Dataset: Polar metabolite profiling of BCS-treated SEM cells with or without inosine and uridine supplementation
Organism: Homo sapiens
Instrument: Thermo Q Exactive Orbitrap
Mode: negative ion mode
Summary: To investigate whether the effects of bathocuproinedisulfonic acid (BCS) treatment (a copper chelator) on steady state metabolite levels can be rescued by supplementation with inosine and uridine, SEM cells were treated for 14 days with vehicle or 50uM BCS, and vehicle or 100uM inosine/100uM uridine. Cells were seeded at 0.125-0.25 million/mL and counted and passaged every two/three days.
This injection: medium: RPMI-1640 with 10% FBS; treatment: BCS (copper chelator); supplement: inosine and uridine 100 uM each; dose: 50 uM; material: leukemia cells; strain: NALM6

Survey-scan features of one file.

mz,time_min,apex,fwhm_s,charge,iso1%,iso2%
259.970,3.92,5.0e6,78,-,-,-
152.986,3.92,3.1e6,20,-,-,-
198.015,3.92,2.4e6,13,-,-,-
164.073,3.92,1.9e6,15,-,-,-
214.996,3.94,3.5e6,33,-,-,-
153.990,3.94,2.9e6,13,-,-,-
258.998,3.94,2.6e6,8,-,-,-
139.991,3.96,3.0e7,67,-,-,-
394.757,3.96,5.3e6,29,-,-,-
257.959,3.96,4.7e6,95,-,-,-
395.181,3.96,4.6e6,14,-,-,-
394.923,3.96,3.9e6,28,-,-,-
395.994,3.96,2.8e6,61,-,-,-
121.000,3.96,2.6e6,79,-,-,-
233.982,3.97,1.8e7,100,-,-,-
154.986,3.97,1.1e7,17,-,-,-
301.011,3.97,6.7e6,88,-,-,-
257.955,3.97,4.5e6,13,-,-,-
214.988,3.97,4.3e6,48,-,-,-
185.970,3.99,6.1e6,97,-,-,-
394.915,3.99,4.0e6,13,-,-,-
176.019,3.99,1.9e6,8,-,-,-
189.980,4.01,2.2e6,53,-,-,-
106.997,4.03,5.7e6,7,-,-,-
261.990,4.03,2.3e6,31,-,-,-
193.008,4.05,1.2e7,99,-,-,-
124.000,4.05,7.5e6,56,-,-,-
352.981,4.05,3.5e6,67,-,-,-
173.008,4.05,2.5e6,67,-,-,-
273.969,4.05,2.0e6,13,-,-,-
108.004,4.05,2.0e6,22,-,-,-
87.885,4.07,2.5e7,21,-,-,-
167.989,4.07,2.0e6,15,-,-,-
277.995,4.09,5.0e6,12,-,-,-
189.993,4.09,3.9e6,75,-,-,-
197.978,4.09,3.9e6,10,-,-,-
201.993,4.11,5.6e6,85,-,-,-
395.007,4.11,4.5e6,85,-,-,-
305.978,4.11,2.0e6,18,-,-,-
229.016,4.13,2.7e6,69,-,-,-
141.986,4.13,1.9e6,46,-,-,-
274.980,4.15,8.9e6,91,-,-,-
154.995,4.15,2.8e6,28,-,-,-
306.967,4.17,5.8e6,68,-,-,-
138.982,4.17,3.2e6,64,-,-,-
395.941,4.17,2.3e6,9,-,-,-
178.988,4.17,2.0e6,38,-,-,-
308.981,4.19,5.1e7,101,-,-,-
398.956,4.19,6.8e6,44,-,-,-
162.003,4.19,6.0e6,93,-,-,-
394.756,4.19,5.8e6,10,-,-,-
106.997,4.19,5.0e6,10,-,-,-
258.088,4.19,4.5e6,7,-,-,-
152.986,4.19,3.3e6,21,-,-,-
394.992,4.20,2.0e7,97,1,19,-
257.993,4.20,1.9e7,94,-,-,-
394.986,4.20,1.4e7,84,-,-,-
394.762,4.20,4.6e6,40,-,-,-
307.003,4.20,3.9e6,38,-,-,-
232.986,4.20,3.4e6,69,-,-,-
234.985,4.20,2.8e6,45,-,-,-
110.992,4.22,5.5e7,15,-,-,-
260.987,4.22,3.0e7,95,-,-,-
257.995,4.22,2.4e7,97,-,-,-
135.987,4.22,7.8e6,102,-,-,-
204.979,4.22,7.8e6,94,-,-,-
175.983,4.22,3.8e6,38,-,-,-
138.993,4.22,3.5e6,13,-,-,-
353.974,4.22,2.9e6,34,-,-,-
94.996,4.24,5.0e6,15,-,-,-
286.971,4.24,2.5e6,14,-,-,-
277.990,4.26,2.4e6,8,-,-,-
257.963,4.28,8.8e6,91,-,-,-
218.991,4.28,1.8e6,52,-,-,-
229.987,4.30,2.7e8,100,-,-,-
231.983,4.30,2.7e7,98,-,-,-
207.983,4.30,3.1e6,85,-,-,-
200.014,4.30,2.5e6,77,-,-,-
257.981,4.32,3.1e9,102,1,14,-
138.987,4.32,4.2e8,103,-,-,-
196.980,4.32,3.0e7,94,-,-,-
232.974,4.32,2.6e7,100,-,-,-
174.985,4.32,2.4e7,92,-,-,-
140.983,4.32,2.1e7,75,-,-,-
794.938,4.32,1.7e7,59,-,-,-
151.982,4.32,9.2e6,49,-,-,-
107.992,4.32,7.9e6,52,-,-,-
201.002,4.32,6.1e6,87,-,-,-
106.997,4.32,5.2e6,6,-,-,-
232.993,4.32,4.7e6,53,-,-,-
176.985,4.32,2.8e6,45,-,-,-
188.985,4.32,2.6e6,91,-,-,-
152.990,4.34,2.2e8,108,1,7,5
87.885,4.34,2.9e7,7,-,-,-
245.982,4.34,1.3e7,95,-,-,-
198.991,4.34,1.2e7,102,-,-,-
87.883,4.34,9.1e6,6,-,-,-
308.990,4.34,8.9e6,90,-,-,-
256.974,4.34,5.6e6,49,-,-,-
153.990,4.34,3.1e6,7,-,-,-
